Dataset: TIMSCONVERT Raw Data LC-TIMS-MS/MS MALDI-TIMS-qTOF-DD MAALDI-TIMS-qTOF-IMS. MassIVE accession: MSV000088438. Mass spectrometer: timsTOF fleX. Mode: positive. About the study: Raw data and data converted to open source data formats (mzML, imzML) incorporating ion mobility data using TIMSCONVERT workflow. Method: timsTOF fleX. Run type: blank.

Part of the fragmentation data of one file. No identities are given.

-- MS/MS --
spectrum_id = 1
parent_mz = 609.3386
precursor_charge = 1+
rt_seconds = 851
# Peak m/z | INTENSITY
441.227 | 1
607.327 | 1
607.394 | 1
609.339 | 37
609.342 | 100
609.346 | 53

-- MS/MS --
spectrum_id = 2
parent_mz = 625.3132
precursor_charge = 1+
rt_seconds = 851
# Peak m/z | INTENSITY
172.981 | 7
623.387 | 6
625.310 | 18
625.314 | 95
625.318 | 100

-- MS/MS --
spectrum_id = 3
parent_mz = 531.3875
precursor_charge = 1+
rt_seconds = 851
# Peak m/z | INTENSITY
121.068 | 16
145.077 | 11
148.086 | 12
265.168 | 14
319.312 | 10
343.121 | 16
403.232 | 47
465.181 | 8
515.361 | 53
515.372 | 12
516.366 | 18
518.760 | 3
529.374 | 10
531.383 | 53
531.390 | 100

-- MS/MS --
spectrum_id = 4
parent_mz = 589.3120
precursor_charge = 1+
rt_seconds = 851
# Peak m/z | INTENSITY
110.032 | 37
112.051 | 20
155.067 | 4
171.064 | 28
587.307 | 21
589.311 | 50
589.315 | 100
589.319 | 22

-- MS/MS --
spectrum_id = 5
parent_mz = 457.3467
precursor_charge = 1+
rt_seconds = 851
# Peak m/z | INTENSITY
98.106 | 6
162.999 | 11
200.082 | 11
261.113 | 2
299.165 | 5
321.246 | 6
331.222 | 15
372.169 | 9
373.121 | 13
388.147 | 8
389.141 | 10
399.253 | 10
399.259 | 2
400.264 | 9
416.221 | 5
416.276 | 12
441.333 | 6
457.344 | 29
457.347 | 63
457.351 | 100

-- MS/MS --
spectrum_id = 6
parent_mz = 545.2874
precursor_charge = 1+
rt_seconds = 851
# Peak m/z | INTENSITY
111.043 | 37
112.052 | 27
421.246 | 12
528.353 | 13
542.872 | 10
543.236 | 25
545.294 | 100

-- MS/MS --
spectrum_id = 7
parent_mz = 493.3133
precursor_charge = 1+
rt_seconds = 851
# Peak m/z | INTENSITY
97.046 | 15
111.041 | 12
111.044 | 9
111.078 | 4
112.052 | 13
155.061 | 14
171.066 | 7
186.088 | 7
491.343 | 12
493.306 | 26
493.313 | 84
493.317 | 100
493.320 | 20

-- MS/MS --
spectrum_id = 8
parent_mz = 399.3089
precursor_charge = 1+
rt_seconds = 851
# Peak m/z | INTENSITY
100.077 | 6
117.072 | 4
209.121 | 4
271.151 | 3
271.154 | 4
271.156 | 2
271.159 | 6
272.157 | 4
311.262 | 3
315.203 | 3
316.196 | 2
335.260 | 4
359.215 | 4
359.221 | 2
362.315 | 4
383.324 | 2
399.303 | 14
399.306 | 66
399.310 | 100
399.313 | 38

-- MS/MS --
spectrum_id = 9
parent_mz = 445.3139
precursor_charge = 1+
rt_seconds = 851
# Peak m/z | INTENSITY
233.113 | 3
309.211 | 2
361.161 | 4
361.209 | 4
403.022 | 3
404.092 | 2
405.017 | 4
445.312 | 78
445.316 | 100
445.319 | 25

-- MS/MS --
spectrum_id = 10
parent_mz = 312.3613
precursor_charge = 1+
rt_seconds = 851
# Peak m/z | INTENSITY
312.194 | 1
312.328 | 5
312.364 | 100
312.367 | 46
312.370 | 32
312.694 | 1

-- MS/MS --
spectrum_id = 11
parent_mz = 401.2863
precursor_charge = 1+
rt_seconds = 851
# Peak m/z | INTENSITY
172.118 | 5
300.171 | 3
317.195 | 3
333.209 | 3
339.085 | 3
359.179 | 4
369.097 | 2
401.292 | 100

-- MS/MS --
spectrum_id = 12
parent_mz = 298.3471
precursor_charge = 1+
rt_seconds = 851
# Peak m/z | INTENSITY
111.123 | 6
186.226 | 12
187.230 | 5
254.294 | 8
255.293 | 6
298.351 | 100

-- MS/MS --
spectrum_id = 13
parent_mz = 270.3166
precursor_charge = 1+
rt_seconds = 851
# Peak m/z | INTENSITY
186.222 | 1
186.224 | 1
186.226 | 2
186.228 | 1
270.317 | 44
270.319 | 100

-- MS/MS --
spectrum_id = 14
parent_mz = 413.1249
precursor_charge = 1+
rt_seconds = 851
# Peak m/z | INTENSITY
98.926 | 5
107.967 | 9
118.974 | 6
123.941 | 2
139.916 | 5
139.920 | 5
191.934 | 3
208.897 | 5
208.922 | 7
242.926 | 3
244.927 | 5
259.919 | 4
260.937 | 8
276.888 | 2
335.946 | 4
413.122 | 38
413.129 | 100

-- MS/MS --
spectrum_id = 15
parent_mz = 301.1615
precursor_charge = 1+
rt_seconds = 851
# Peak m/z | INTENSITY
200.033 | 23
214.991 | 12
218.053 | 33
233.046 | 20
301.161 | 50
301.163 | 100

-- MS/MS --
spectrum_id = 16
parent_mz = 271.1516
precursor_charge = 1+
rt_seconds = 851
# Peak m/z | INTENSITY
135.004 | 20
135.006 | 19
204.063 | 24
271.151 | 18
271.154 | 100

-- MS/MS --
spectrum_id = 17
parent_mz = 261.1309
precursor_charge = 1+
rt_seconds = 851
# Peak m/z | INTENSITY
261.131 | 53
261.133 | 100
261.136 | 82
261.174 | 1

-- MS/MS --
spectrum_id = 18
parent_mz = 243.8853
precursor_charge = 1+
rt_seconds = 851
# Peak m/z | INTENSITY
242.928 | 5
243.125 | 29
243.128 | 100
244.129 | 23

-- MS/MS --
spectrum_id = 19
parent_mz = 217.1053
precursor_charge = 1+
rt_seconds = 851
# Peak m/z | INTENSITY
217.105 | 44
217.107 | 100

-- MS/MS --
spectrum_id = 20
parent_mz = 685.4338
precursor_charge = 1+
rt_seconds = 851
# Peak m/z | INTENSITY
495.355 | 2
611.404 | 3
685.439 | 100

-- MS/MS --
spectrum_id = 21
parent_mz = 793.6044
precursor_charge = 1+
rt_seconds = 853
# Peak m/z | INTENSITY
129.105 | 3
130.159 | 54
130.161 | 100
130.163 | 44
131.163 | 4
131.165 | 5
131.167 | 4
791.643 | 3
793.596 | 4
793.614 | 7

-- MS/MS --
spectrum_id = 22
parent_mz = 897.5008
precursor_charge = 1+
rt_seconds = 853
# Peak m/z | INTENSITY
98.034 | 11
105.072 | 6
133.085 | 3
134.093 | 8
145.050 | 10
401.238 | 8
505.873 | 6
665.936 | 6
796.506 | 5
885.452 | 5
892.534 | 11
892.548 | 7
892.562 | 5
893.483 | 5
893.540 | 5
893.549 | 12
894.409 | 4
894.542 | 3
895.492 | 3
895.511 | 7
897.489 | 40
897.503 | 100

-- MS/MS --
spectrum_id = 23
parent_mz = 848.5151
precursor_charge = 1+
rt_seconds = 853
# Peak m/z | INTENSITY
105.036 | 13
105.070 | 23
105.072 | 47
105.074 | 14
121.068 | 4
133.087 | 24
133.089 | 21
148.088 | 31
175.097 | 13
516.064 | 3
524.180 | 6
681.448 | 6
712.418 | 11
721.494 | 7
761.444 | 13
832.498 | 16
846.596 | 11
848.505 | 15
848.514 | 100
848.523 | 32

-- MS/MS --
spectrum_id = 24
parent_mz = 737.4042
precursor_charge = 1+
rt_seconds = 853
# Peak m/z | INTENSITY
106.075 | 15
143.066 | 17
165.094 | 12
389.287 | 9
671.428 | 16
672.276 | 5
735.402 | 7
735.462 | 6
735.535 | 7
737.396 | 26
737.401 | 97
737.405 | 100
737.409 | 14
737.414 | 66

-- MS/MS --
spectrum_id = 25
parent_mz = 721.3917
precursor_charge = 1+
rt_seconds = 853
# Peak m/z | INTENSITY
111.043 | 11
199.097 | 7
214.118 | 11
719.348 | 3
719.509 | 13
721.396 | 100

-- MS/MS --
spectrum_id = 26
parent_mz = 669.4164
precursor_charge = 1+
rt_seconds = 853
# Peak m/z | INTENSITY
101.060 | 16
101.063 | 8
105.077 | 2
123.943 | 6
139.020 | 12
173.121 | 28
174.122 | 7
223.120 | 6
245.175 | 4
245.180 | 5
273.101 | 7
291.323 | 1
429.246 | 6
564.261 | 3
603.187 | 3
651.469 | 7
651.478 | 15
651.526 | 12
651.530 | 6
651.534 | 5
655.388 | 5
667.356 | 3
667.458 | 3
667.466 | 8
669.415 | 16
669.419 | 48
669.423 | 100

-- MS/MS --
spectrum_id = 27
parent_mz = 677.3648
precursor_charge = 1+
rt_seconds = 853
# Peak m/z | INTENSITY
112.052 | 11
133.102 | 11
157.086 | 7
386.263 | 9
475.076 | 6
510.308 | 9
563.289 | 4
609.342 | 17
609.350 | 13
610.353 | 9
611.369 | 2
677.362 | 60
677.371 | 100

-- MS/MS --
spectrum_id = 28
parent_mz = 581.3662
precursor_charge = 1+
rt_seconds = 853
# Peak m/z | INTENSITY
373.219 | 9
497.210 | 4
566.320 | 10
579.410 | 18
581.367 | 73
581.374 | 100

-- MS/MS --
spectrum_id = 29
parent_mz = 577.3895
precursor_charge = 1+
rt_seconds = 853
# Peak m/z | INTENSITY
118.001 | 5
163.114 | 8
209.112 | 2
214.993 | 6
277.203 | 6
385.204 | 7
409.130 | 3
426.223 | 6
429.230 | 4
441.293 | 5
443.201 | 5
447.255 | 6
476.268 | 3
559.380 | 5
575.377 | 1
575.722 | 1
577.388 | 22
577.392 | 43
577.396 | 100

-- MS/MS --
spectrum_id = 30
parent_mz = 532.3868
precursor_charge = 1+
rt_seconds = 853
# Peak m/z | INTENSITY
105.072 | 17
113.134 | 33
119.050 | 46
121.066 | 54
131.069 | 34
133.087 | 22
211.148 | 10
255.202 | 4
278.225 | 27
403.219 | 28
403.241 | 10
515.365 | 47
515.372 | 26
516.373 | 16
532.385 | 100

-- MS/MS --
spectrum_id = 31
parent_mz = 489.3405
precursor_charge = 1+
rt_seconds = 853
# Peak m/z | INTENSITY
267.161 | 4
354.165 | 2
453.261 | 3
489.341 | 100

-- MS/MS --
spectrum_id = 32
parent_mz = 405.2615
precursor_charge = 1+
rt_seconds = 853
# Peak m/z | INTENSITY
112.051 | 4
125.109 | 4
187.051 | 6
249.991 | 4
269.086 | 4
281.074 | 4
300.982 | 6
369.151 | 3
405.259 | 21
405.262 | 100
405.265 | 100

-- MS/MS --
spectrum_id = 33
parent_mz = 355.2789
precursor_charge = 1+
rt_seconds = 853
# Peak m/z | INTENSITY
177.018 | 16
355.284 | 100

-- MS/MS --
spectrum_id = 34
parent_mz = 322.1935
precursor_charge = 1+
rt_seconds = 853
# Peak m/z | INTENSITY
108.059 | 28
108.060 | 29
110.067 | 16
119.076 | 21
121.054 | 26
121.055 | 34
136.075 | 21
136.077 | 100
136.079 | 25
136.081 | 42
136.083 | 56
137.082 | 33
145.088 | 8
145.090 | 17
145.092 | 15
145.094 | 17
158.098 | 23
158.100 | 25
160.113 | 11
160.115 | 58
195.942 | 3
196.116 | 57
197.116 | 23
212.111 | 26
221.227 | 18
225.124 | 9
277.243 | 8
322.193 | 84
322.196 | 90

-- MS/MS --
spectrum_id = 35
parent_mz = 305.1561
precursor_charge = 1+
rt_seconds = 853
# Peak m/z | INTENSITY
126.975 | 6
158.969 | 6
236.909 | 7
238.915 | 7
263.055 | 3
305.159 | 100

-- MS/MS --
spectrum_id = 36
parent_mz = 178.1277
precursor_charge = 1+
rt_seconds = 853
# Peak m/z | INTENSITY
95.064 | 45
102.097 | 48
104.052 | 38
106.054 | 53
106.067 | 69
108.069 | 100
115.058 | 34
118.056 | 23
119.052 | 47
121.078 | 62
126.113 | 30
132.064 | 82
133.081 | 39
135.093 | 55
135.096 | 70
135.105 | 37
137.135 | 44
144.081 | 37
162.081 | 18

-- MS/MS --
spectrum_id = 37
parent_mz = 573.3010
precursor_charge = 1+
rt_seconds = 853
# Peak m/z | INTENSITY
505.212 | 25
573.298 | 65
573.306 | 100

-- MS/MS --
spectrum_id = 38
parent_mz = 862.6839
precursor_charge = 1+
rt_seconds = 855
# Peak m/z | INTENSITY
200.236 | 26
200.238 | 47
200.241 | 100
200.243 | 45
201.242 | 6
201.244 | 10
201.246 | 6
201.248 | 5

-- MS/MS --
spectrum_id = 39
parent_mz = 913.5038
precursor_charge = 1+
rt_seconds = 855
# Peak m/z | INTENSITY
123.082 | 14
177.113 | 8
200.241 | 9
559.369 | 12
615.227 | 2
638.179 | 9
797.505 | 5
812.421 | 3
843.509 | 2
865.636 | 4
907.529 | 12
908.553 | 12
909.516 | 9
911.552 | 9
913.499 | 48
913.509 | 100

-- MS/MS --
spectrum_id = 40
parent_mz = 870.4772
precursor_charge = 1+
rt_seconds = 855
# Peak m/z | INTENSITY
112.051 | 13
186.086 | 13
667.319 | 12
719.272 | 6
868.479 | 12
868.572 | 11
870.478 | 35
870.487 | 100
